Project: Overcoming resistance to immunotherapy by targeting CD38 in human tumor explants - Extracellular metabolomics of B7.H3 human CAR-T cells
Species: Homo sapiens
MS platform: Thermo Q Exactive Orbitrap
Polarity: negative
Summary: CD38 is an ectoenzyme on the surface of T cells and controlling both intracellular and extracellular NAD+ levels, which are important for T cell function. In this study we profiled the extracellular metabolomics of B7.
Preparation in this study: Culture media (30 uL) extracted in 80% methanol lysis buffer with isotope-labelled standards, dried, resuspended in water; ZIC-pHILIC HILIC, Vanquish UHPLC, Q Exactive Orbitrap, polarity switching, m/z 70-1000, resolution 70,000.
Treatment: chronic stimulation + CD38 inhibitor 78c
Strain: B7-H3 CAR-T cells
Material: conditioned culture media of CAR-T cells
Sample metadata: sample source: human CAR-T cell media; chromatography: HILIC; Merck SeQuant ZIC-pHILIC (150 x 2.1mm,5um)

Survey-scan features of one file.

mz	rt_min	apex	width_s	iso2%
329.060	9.45	9.1e5	9	-
323.073	9.45	8.7e5	12	-
222.043	9.45	8.4e5	12	-
123.056	9.45	2.2e5	77	-
211.001	9.45	1.9e5	5	-
341.072	9.45	1.9e5	14	-
125.900	9.45	1.8e5	12	-
236.004	9.45	1.6e5	13	-
127.003	9.47	7.1e5	55	-
254.015	9.47	4.9e5	20	-
309.046	9.47	4.5e5	17	-
132.043	9.47	3.6e5	12	-
131.053	9.47	3.6e5	10	-
328.052	9.47	3.5e5	9	-
439.117	9.47	2.6e5	8	-
197.006	9.47	2.4e5	12	-
452.095	9.49	6.5e5	13	-
307.063	9.49	2.9e5	8	-
188.056	9.49	2.4e5	13	-
325.041	9.49	2.2e5	17	-
175.039	9.49	1.9e5	14	-
323.028	9.49	1.9e5	10	-
368.054	9.51	6.5e5	20	-
309.080	9.51	4.2e5	28	-
193.020	9.51	3.1e5	13	-
139.975	9.51	1.7e5	82	-
350.049	9.51	1.5e5	12	-
383.046	9.53	5.2e5	22	-
337.041	9.53	5.0e5	30	-
337.077	9.53	3.7e5	10	-
349.041	9.53	3.3e5	16	-
353.072	9.53	1.6e5	10	-
385.062	9.55	3.4e5	14	-
91.022	9.56	3.8e5	541	-
866.356	9.56	2.6e5	16	-
243.062	9.58	2.8e5	14	-
258.992	9.58	1.5e5	7	-
305.011	9.60	2.7e5	14	-
201.099	9.60	1.9e5	10	-
193.035	9.62	4.1e5	17	-
194.045	9.62	3.3e5	13	-
257.030	9.62	2.2e5	9	-
162.960	9.62	1.8e5	13	-
247.081	9.62	1.7e5	10	-
265.082	9.64	1.0e6	13	-
324.093	9.64	5.3e5	12	-
173.957	9.64	3.1e5	19	-
276.931	9.64	2.5e5	24	-
117.036	9.64	2.4e5	15	-
257.924	9.64	1.7e5	14	-
298.913	9.64	1.7e5	10	-
238.035	9.64	1.6e5	10	-
94.977	9.64	1.5e5	53	-
194.939	9.64	1.5e5	9	-
154.947	9.66	1.0e6	20	-
232.924	9.66	7.4e5	15	-
258.070	9.66	4.4e5	7	-
275.088	9.66	2.4e5	21	-
332.975	9.66	2.3e5	15	-
133.014	9.68	1.3e6	38	-
177.040	9.68	1.1e6	10	-
100.985	9.68	9.1e5	88	-
209.030	9.68	8.1e5	22	-
171.030	9.68	5.5e5	14	-
251.040	9.68	3.8e5	27	-
272.086	9.68	2.8e5	8	-
291.072	9.68	2.2e5	13	-
296.062	9.68	1.9e5	8	-
231.981	9.68	1.9e5	7	-
281.107	9.68	1.9e5	10	-
166.009	9.68	1.7e5	6	-
284.098	9.70	8.0e5	7	-
208.934	9.70	2.8e5	10	-
204.051	9.70	2.0e5	12	-
355.978	9.70	1.9e5	6	-
185.009	9.70	1.7e5	10	-
247.045	9.72	1.5e6	25	-
285.986	9.72	3.8e5	10	-
175.061	9.72	3.4e5	13	-
153.019	9.72	3.3e5	20	-
144.028	9.72	2.8e5	9	-
295.093	9.72	1.8e5	12	-
365.053	9.72	1.5e5	17	-
248.041	9.72	1.5e5	12	-
219.050	9.74	1.4e6	10	-
323.061	9.74	9.5e5	32	-
203.019	9.74	7.8e5	12	-
257.033	9.74	5.8e5	8	-
108.042	9.74	5.3e5	10	-
343.030	9.74	4.7e5	17	-
314.965	9.74	4.1e5	17	-
382.100	9.74	3.7e5	9	-
236.987	9.74	3.1e5	21	-
215.019	9.74	3.0e5	24	-
208.009	9.74	2.6e5	10	-
217.063	9.74	2.5e5	6	-
200.056	9.74	2.1e5	17	-
77.028	9.74	1.9e5	9	-
303.996	9.74	1.7e5	8	-
167.046	9.74	1.4e5	32	-
273.070	9.76	6.7e5	7	-
201.040	9.76	5.4e5	29	-
159.029	9.76	4.1e5	21	-
246.042	9.76	3.2e5	10	-
295.052	9.76	2.9e5	6	-
127.999	9.76	2.7e5	21	-
276.053	9.76	2.4e5	7	-
239.139	9.76	2.3e5	29	-
319.078	9.78	1.1e6	13	-
141.019	9.78	4.0e5	32	-
344.975	9.78	3.4e5	12	-
152.002	9.78	2.3e5	9	-
320.061	9.78	2.2e5	20	-
304.048	9.78	2.0e5	8	-
229.035	9.78	1.7e5	53	-
198.040	9.78	1.7e5	17	-
139.003	9.78	1.6e5	17	-
233.030	9.78	1.6e5	32	-
146.039	9.80	1.1e6	7	-
214.048	9.80	1.0e6	12	-
305.051	9.80	6.0e5	23	-
321.046	9.80	5.3e5	20	-
292.067	9.80	2.6e5	20	-
231.014	9.80	2.6e5	17	-
205.035	9.80	2.5e5	17	-
360.055	9.80	2.1e5	10	-
405.067	9.80	1.6e5	16	-
281.150	9.80	1.6e5	35	-
146.037	9.82	5.0e5	10	-
351.104	9.82	4.8e5	16	-
391.088	9.82	4.1e5	22	-
333.046	9.82	3.4e5	16	-
146.055	9.82	2.8e5	13	-
266.998	9.82	2.2e5	10	-
262.056	9.82	2.1e5	13	-
153.066	9.82	1.6e5	14	-
172.061	9.82	1.6e5	14	-
245.970	9.82	1.5e5	12	-
147.043	9.83	7.3e5	12	-
409.098	9.83	6.7e5	20	-
353.036	9.83	5.2e5	12	-
410.092	9.83	4.0e5	13	-
107.066	9.83	3.9e5	10	-
186.025	9.83	3.0e5	10	-
396.198	9.83	2.6e5	9	-
117.036	9.83	2.5e5	6	-
427.035	9.83	2.1e5	20	-
249.061	9.83	2.1e5	13	-
229.082	9.83	1.9e5	8	-
248.048	9.83	1.7e5	20	-
505.012	9.83	1.6e5	16	-
297.021	9.85	1.3e6	10	-
359.044	9.85	8.7e5	12	-
488.161	9.85	3.5e5	13	-
321.094	9.85	3.2e5	9	-
337.050	9.85	3.1e5	10	-
187.024	9.85	2.9e5	17	-
159.041	9.85	2.7e5	24	-
506.098	9.85	2.3e5	8	-
377.072	9.85	2.1e5	17	-
232.082	9.85	1.9e5	9	-
264.982	9.85	1.5e5	29	-
290.051	9.87	8.0e5	12	-
275.040	9.87	6.8e5	34	-
184.001	9.87	5.7e5	13	-
250.019	9.87	5.5e5	12	-
331.054	9.87	5.5e5	9	-
134.049	9.87	3.8e5	10	-
144.006	9.87	3.7e5	59	-
293.098	9.87	3.7e5	10	-
375.018	9.87	3.4e5	10	-
327.997	9.87	3.1e5	9	-
151.056	9.87	2.6e5	9	-
228.051	9.87	2.1e5	15	-
321.141	9.87	1.8e5	7	-
232.046	9.87	1.8e5	27	-
320.011	9.89	6.2e5	14	-
397.988	9.89	4.9e5	13	-
246.061	9.89	4.2e5	10	-
343.123	9.89	2.8e5	9	-
263.096	9.89	2.4e5	31	-
407.178	9.89	1.7e5	13	-
271.057	9.89	1.6e5	10	-
249.023	9.89	1.6e5	14	-
120.012	9.89	1.5e5	5	-
202.072	9.89	1.5e5	14	-
247.093	9.89	1.5e5	25	-
186.040	9.91	1.4e6	9	-
216.051	9.91	4.4e5	17	-
218.066	9.91	3.0e5	13	-
117.036	9.91	2.9e5	19	-
242.960	9.91	2.5e5	81	-
244.046	9.91	1.8e5	18	-
208.020	9.93	3.8e5	15	-
189.040	9.93	3.8e5	12	-
170.997	9.93	3.3e5	37	-
265.056	9.93	2.8e5	21	-
267.071	9.93	2.6e5	12	-
254.030	9.93	1.7e5	18	-
327.046	9.95	2.8e5	17	-
270.988	9.95	2.5e5	12	-
164.984	9.95	1.6e5	85	-
342.960	9.95	1.6e5	28	-
323.047	9.97	4.4e5	7	-
345.029	9.97	2.2e5	6	-
317.039	9.97	1.7e5	5	-
243.061	9.99	2.6e5	12	-
202.035	10.01	1.2e6	12	-
160.061	10.01	5.7e5	13	-
132.034	10.01	4.8e5	12	-
132.023	10.01	2.8e5	10	-
274.056	10.01	1.6e5	28	-
94.983	10.01	1.5e5	27	-
175.047	10.03	7.4e5	10	-
331.013	10.03	3.6e5	9	-
383.972	10.03	3.5e5	14	-
292.059	10.03	3.4e5	9	-
133.027	10.03	3.2e5	10	-
335.062	10.03	1.9e5	13	-
114.019	10.05	1.1e6	13	-
309.031	10.05	6.1e5	8	-
303.023	10.05	3.7e5	8	-
236.003	10.05	3.3e5	10	-
442.069	10.05	3.3e5	8	-
188.056	10.05	3.1e5	12	-
169.986	10.05	3.1e5	9	-
102.019	10.05	2.7e5	34	-
330.066	10.05	2.5e5	8	-
201.051	10.05	2.5e5	10	-
199.024	10.05	2.2e5	26	-
346.039	10.05	2.2e5	10	-
212.020	10.05	2.0e5	13	-
172.010	10.05	1.9e5	9	-
265.067	10.05	1.7e5	7	-
276.035	10.05	1.5e5	8	-
308.084	10.05	1.5e5	6	-
224.023	10.07	4.6e5	10	-
474.146	10.07	3.1e5	12	-
474.095	10.07	1.9e5	7	-
89.035	10.07	1.7e5	9	-
171.006	10.09	8.2e5	9	-
305.995	10.09	4.0e5	13	-
194.004	10.09	3.7e5	13	-
278.051	10.09	1.6e5	15	-
319.076	10.10	1.3e6	10	-
132.041	10.10	2.0e5	9	-
423.049	10.10	1.6e5	7	-
363.073	10.12	2.7e5	21	-
229.011	10.12	2.3e5	10	-
341.058	10.12	2.2e5	9	-
195.905	10.12	1.6e5	26	-
80.012	10.14	2.5e5	87	-
259.056	10.14	2.5e5	12	-
459.007	10.14	2.4e5	23	-
381.030	10.14	2.2e5	21	-
288.949	10.14	2.1e5	28	-
365.072	10.14	1.6e5	22	-
407.083	10.14	1.4e5	42	-
308.098	10.16	5.7e5	12	-
256.046	10.16	3.8e5	13	-
322.044	10.16	3.7e5	14	-
251.051	10.16	1.8e5	15	-
271.104	10.16	1.7e5	12	-
248.077	10.18	2.6e5	10	-
291.083	10.18	2.3e5	23	-
285.095	10.18	1.9e5	12	-
395.064	10.18	1.6e5	21	-
162.960	10.18	1.5e5	27	-
194.905	10.20	9.6e5	27	-
338.021	10.20	7.4e5	10	-
345.011	10.20	4.4e5	15	-
162.040	10.20	3.6e5	39	-
272.882	10.20	3.0e5	23	-
336.898	10.20	2.7e5	58	-
506.172	10.20	2.2e5	9	-
415.998	10.20	2.1e5	12	-
164.050	10.20	2.0e5	12	-
276.072	10.20	2.0e5	17	-
423.984	10.20	1.7e5	17	-
346.007	10.22	1.4e6	16	9
258.920	10.22	5.6e5	43	-
267.033	10.22	4.1e5	17	-
279.083	10.22	2.4e5	10	-
248.038	10.22	1.7e5	15	-
277.943	10.24	3.5e5	17	-
226.030	10.24	3.4e5	15	-
190.052	10.24	1.9e5	17	-
329.119	10.24	1.8e5	10	-
290.011	10.24	1.5e5	15	-
296.086	10.24	1.5e5	10	-
351.102	10.26	1.5e6	12	-
127.999	10.26	4.2e5	33	-
166.060	10.26	3.3e5	15	-
193.035	10.26	2.9e5	9	-
373.084	10.26	2.8e5	12	-
174.954	10.26	2.4e5	37	-
202.012	10.26	1.9e5	15	-
292.002	10.26	1.8e5	16	-
116.928	10.26	1.6e5	20	-
189.051	10.26	1.4e5	38	-
364.069	10.28	9.6e5	22	-
208.028	10.28	6.8e5	16	-
296.037	10.28	5.2e5	17	-
253.031	10.28	4.1e5	12	-
274.002	10.28	2.7e5	14	-
109.029	10.28	2.3e5	10	-
328.981	10.28	1.8e5	8	-
94.984	10.28	1.4e5	17	-
364.985	10.30	8.0e5	17	-
301.067	10.30	4.0e5	10	-
188.986	10.30	2.3e5	14	-
442.962	10.32	9.2e5	17	-
73.029	10.32	7.3e5	35	-
218.030	10.32	6.9e5	44	-
284.973	10.32	4.0e5	15	-
382.995	10.32	2.7e5	9	-
460.972	10.32	1.8e5	16	-
520.938	10.32	1.7e5	17	-
198.954	10.34	8.5e5	72	-
468.958	10.34	6.1e5	26	-
389.985	10.34	5.1e5	29	-
219.050	10.34	4.2e5	10	-
378.065	10.34	3.6e5	12	-
316.064	10.34	3.3e5	10	-
382.079	10.34	3.0e5	16	-
339.056	10.34	2.7e5	15	-
206.996	10.34	1.5e5	24	-
196.025	10.36	2.9e5	13	-
546.935	10.36	2.3e5	17	-
408.991	10.36	2.2e5	23	-
396.075	10.36	2.0e5	10	-
231.051	10.36	1.8e5	16	-
340.026	10.36	1.7e5	13	-
147.023	10.36	1.6e5	19	-
130.022	10.38	1.0e6	9	-
258.038	10.38	1.8e5	13	-
340.124	10.40	1.8e5	10	-
94.984	10.40	1.8e5	16	-
85.029	10.41	1.5e6	14	-
450.947	10.41	3.8e5	20	-
192.972	10.41	2.6e5	12	-
197.958	10.41	2.2e5	70	-
190.982	10.41	1.8e5	17	-
361.017	10.41	1.8e5	9	-
252.993	10.41	1.7e5	13	-
469.959	10.41	1.5e5	26	-
361.039	10.43	3.2e5	15	-
250.986	10.43	2.6e5	20	-
251.017	10.43	2.2e5	15	-
580.258	10.43	1.7e5	94	-
299.038	10.43	1.6e5	16	-
467.961	10.43	1.5e5	23	-
372.970	10.45	1.5e6	53	-
152.980	10.45	1.2e6	16	-
423.039	10.45	9.4e5	12	-
405.028	10.45	7.1e5	15	-
343.028	10.45	5.5e5	13	-
371.974	10.45	4.7e5	22	-
116.983	10.45	4.4e5	21	-
441.049	10.45	4.3e5	14	-
213.001	10.45	2.9e5	16	-
281.027	10.45	2.9e5	15	-
146.975	10.45	2.2e5	17	-
117.036	10.45	2.2e5	17	-
211.034	10.45	2.0e5	19	-
486.023	10.45	1.9e5	16	-
168.954	10.45	1.5e5	17	-
304.989	10.45	1.4e5	9	-
130.087	10.47	1.2e6	139	-
455.084	10.47	1.2e6	13	-
96.977	10.47	7.7e5	37	-
487.020	10.47	7.2e5	15	-
337.041	10.47	5.3e5	23	-
420.070	10.47	4.0e5	16	-
191.010	10.47	3.3e5	14	-
454.088	10.47	3.1e5	14	-
505.030	10.47	2.4e5	14	-
312.007	10.47	2.2e5	15	-
131.023	10.47	2.2e5	21	-
191.028	10.49	4.4e5	17	-
393.036	10.49	3.9e5	17	-
191.026	10.49	3.2e5	21	-
300.990	10.49	2.3e5	10	-
147.034	10.49	2.2e5	21	-
245.030	10.51	8.3e5	14	-
475.007	10.51	3.3e5	8	-
228.051	10.51	3.2e5	17	-
362.041	10.51	1.4e5	17	-
83.014	10.53	9.1e5	24	-
217.016	10.53	7.6e5	16	-
313.003	10.53	6.6e5	22	-
336.105	10.53	5.0e5	31	-
363.037	10.53	3.4e5	20	-
251.003	10.53	2.3e5	24	-
216.019	10.53	2.2e5	16	-
381.048	10.53	2.2e5	19	-
96.985	10.53	2.2e5	68	-
365.053	10.53	2.0e5	23	-
347.042	10.53	1.8e5	22	-
138.987	10.53	1.8e5	36	-
